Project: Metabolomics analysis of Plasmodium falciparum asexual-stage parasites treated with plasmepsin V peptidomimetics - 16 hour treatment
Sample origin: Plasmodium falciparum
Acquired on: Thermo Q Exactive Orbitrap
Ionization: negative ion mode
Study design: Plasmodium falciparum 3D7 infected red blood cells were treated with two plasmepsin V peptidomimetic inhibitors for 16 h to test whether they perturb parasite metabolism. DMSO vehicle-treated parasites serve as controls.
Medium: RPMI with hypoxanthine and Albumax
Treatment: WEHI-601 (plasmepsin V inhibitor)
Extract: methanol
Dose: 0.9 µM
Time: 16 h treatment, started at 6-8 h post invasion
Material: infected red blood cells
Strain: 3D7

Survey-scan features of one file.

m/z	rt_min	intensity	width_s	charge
157.013	9.90	2.5e6	13	1
197.006	9.90	1.3e6	13	-
302.970	9.90	5.6e5	13	1
298.937	9.90	3.7e5	13	-
262.977	9.92	5.3e5	13	1
219.014	9.92	3.3e5	13	-
633.177	9.95	3.7e5	115	-
455.932	10.11	3.0e5	27	1
488.917	10.12	3.3e5	31	-
150.017	10.20	5.2e5	15	1
128.035	10.22	8.0e6	16	1
130.087	10.29	4.9e6	16	1
471.002	10.34	6.2e5	42	-
237.045	10.34	4.6e5	9	-
237.132	10.40	5.1e5	17	-
237.111	10.40	4.3e5	6	-
427.039	10.40	2.9e5	23	-
405.030	10.43	1.1e6	30	1
365.038	10.45	2.7e6	22	-
277.084	10.48	6.8e5	18	-
299.066	10.49	3.7e6	19	1
299.092	10.49	3.2e6	16	1
303.063	10.49	9.7e5	18	1
237.091	10.51	1.2e8	16	1
259.073	10.51	1.7e7	18	1
497.172	10.51	3.6e6	11	1
343.056	10.51	1.9e6	19	1
519.154	10.51	1.2e6	13	1
625.120	10.51	6.7e5	15	1
475.190	10.53	3.3e6	11	1
915.599	10.53	1.8e6	14	1
603.137	10.53	6.5e5	15	1
449.020	10.53	3.8e5	26	-
366.041	10.53	3.2e5	24	-
689.430	10.54	6.7e6	19	1
237.058	10.54	4.6e5	13	-
257.058	10.54	4.4e5	17	-
709.103	10.54	3.2e5	17	1
533.003	10.60	3.2e5	31	-
237.051	10.62	5.7e5	11	-
576.967	10.63	5.1e5	12	1
554.985	10.63	4.2e5	42	1
660.950	10.63	3.4e5	10	1
488.917	10.66	3.1e5	9	-
100.986	10.74	3.6e6	7	-
178.072	10.79	3.5e5	13	1
130.087	10.81	5.3e6	14	1
170.080	10.81	3.9e5	14	1
214.070	10.81	3.3e5	15	-
514.326	10.85	2.6e6	30	1
100.986	10.87	3.3e6	24	-
612.798	10.93	9.6e5	65	-
824.727	10.93	7.7e5	58	1
268.924	10.93	2.9e5	94	-
718.763	10.95	3.4e5	59	-
367.882	10.97	9.8e5	61	-
347.886	11.00	1.3e6	62	-
506.832	11.00	8.6e5	75	-
400.868	11.02	3.0e6	73	1
294.904	11.02	1.9e6	89	1
334.896	11.02	1.9e6	88	-
484.851	11.02	4.4e5	77	-
440.861	11.03	9.1e5	78	1
312.915	11.03	7.2e5	96	-
930.692	11.06	4.0e5	56	-
546.824	11.10	3.9e5	72	-
148.044	11.18	2.2e6	14	1
188.036	11.18	3.3e5	15	1
124.991	11.21	5.8e5	15	-
203.083	11.29	1.1e6	18	-
166.054	11.63	1.9e6	260	-
149.046	11.95	6.6e5	18	1
100.986	12.00	1.2e6	11	-
87.009	12.08	3.1e5	11	-
116.072	12.10	1.2e6	16	1
87.009	12.13	3.5e5	17	1
177.041	12.15	4.2e6	27	1
290.088	12.32	1.6e6	20	1
114.056	12.32	8.7e5	17	1
236.078	12.36	5.3e5	14	-
287.052	12.49	1.4e6	16	1
135.030	12.57	1.9e6	18	1
100.986	12.60	6.7e5	10	-
179.056	12.76	9.6e6	28	1
180.067	12.76	3.6e6	17	1
100.986	12.76	6.0e5	7	-
201.038	12.76	3.4e5	29	-
308.013	12.78	5.5e5	21	1
202.049	12.80	1.2e6	18	1
242.041	12.81	7.2e5	19	-
211.001	12.91	9.8e5	14	1
100.986	12.91	5.8e5	14	-
177.041	12.96	1.6e6	26	-
290.088	13.09	1.5e6	15	1
165.041	13.12	2.2e6	15	1
204.913	13.25	5.1e5	30	1
368.038	13.37	5.8e5	14	1
253.093	13.37	4.0e5	15	-
121.030	13.37	3.6e5	84	1
346.056	13.41	4.4e6	15	1
318.077	13.43	6.7e5	16	1
165.019	13.46	2.5e6	80	1
684.086	13.49	5.3e5	13	1
662.103	13.53	8.3e6	14	1
540.052	13.53	1.5e6	13	1
96.970	13.54	5.4e5	5	-
203.054	13.59	4.1e5	14	1
195.051	13.61	2.0e7	22	1
211.001	13.61	3.0e5	15	-
219.028	13.62	4.1e5	13	1
377.130	13.64	8.8e5	15	1
96.970	13.65	3.0e6	6	-
698.081	13.65	4.0e5	10	1
98.967	13.67	1.4e6	6	-
239.030	13.67	3.3e5	11	-
255.005	13.67	3.0e5	12	-
181.072	13.69	1.2e7	18	1
96.970	13.77	7.3e6	7	-
98.967	13.77	3.2e6	6	-
197.808	13.78	3.8e6	4	-
195.811	13.78	3.0e6	4	-
199.805	13.78	1.7e6	4	-
165.041	13.78	1.4e6	13	1
134.895	13.78	8.3e5	38	-
201.802	13.78	3.6e5	8	-
160.842	13.78	3.0e5	4	-
92.928	13.80	3.5e5	10	-
217.027	13.80	3.2e5	11	-
217.048	13.83	4.2e7	16	1
98.967	13.84	4.1e6	5	-
94.925	13.86	3.1e5	10	-
92.928	13.88	4.0e5	9	-
228.099	13.88	3.0e5	16	-
373.209	13.89	7.6e5	15	1
246.057	13.89	4.0e5	25	-
184.832	13.91	3.1e5	18	-
94.925	13.92	3.5e5	7	-
258.764	13.92	3.4e5	12	-
110.899	13.94	8.7e5	21	-
330.077	13.94	3.6e5	18	-
278.054	13.94	2.9e5	18	-
108.902	13.96	1.3e6	21	-
208.935	13.96	3.2e5	10	-
418.112	13.96	3.0e5	12	1
275.054	13.97	9.5e6	17	1
166.028	13.97	1.1e6	9	1
245.078	13.99	5.8e5	14	1
96.970	14.00	1.2e7	25	-
98.967	14.00	5.2e6	21	1
197.808	14.00	1.2e6	4	-
195.811	14.00	1.0e6	4	-
199.805	14.00	6.8e5	4	-
239.077	14.02	4.3e5	20	-
164.035	14.02	3.1e5	18	-
261.138	14.03	2.9e6	26	1
215.033	14.05	9.9e6	14	1
715.474	14.05	1.9e6	32	-
134.926	14.05	3.9e5	26	-
169.834	14.05	3.5e5	14	-
134.865	14.05	3.3e5	38	-
419.963	14.06	3.1e5	18	-
130.051	14.08	1.4e6	16	1
88.040	14.08	1.1e6	8	-
172.831	14.08	5.6e5	11	-
417.965	14.08	5.6e5	18	-
168.836	14.08	5.4e5	13	-
170.833	14.10	7.9e5	14	-
328.059	14.10	4.2e5	20	-
382.007	14.10	3.6e5	15	-
306.076	14.11	7.0e7	15	1
713.476	14.11	4.3e6	32	1
716.476	14.11	7.7e5	29	-
380.009	14.11	7.5e5	17	-
275.087	14.11	6.7e5	10	1
166.039	14.11	6.7e5	16	-
487.306	14.13	1.1e7	48	1
651.116	14.13	4.3e5	13	1
132.868	14.13	3.4e5	37	-
272.089	14.14	1.0e6	14	-
152.535	14.16	1.7e6	13	2
613.162	14.16	6.3e5	11	1
344.032	14.17	2.7e6	19	1
306.136	14.17	4.3e5	9	-
130.062	14.20	4.0e6	16	1
88.040	14.20	1.9e6	8	-
203.995	14.20	4.8e5	11	-
230.018	14.28	5.5e5	13	1
154.062	14.30	5.4e6	22	-
118.051	14.31	1.7e6	12	1
88.040	14.31	1.2e6	6	-
168.018	14.31	7.8e5	12	1
244.059	14.33	1.3e6	14	1
298.115	14.33	4.4e5	9	1
192.018	14.35	3.0e5	16	-
182.059	14.36	4.6e5	14	1
155.066	14.38	3.7e5	21	-
531.255	14.46	5.1e5	17	1
146.056	14.52	2.9e5	12	-
247.094	14.54	3.7e5	13	1
421.870	14.54	3.4e5	19	-
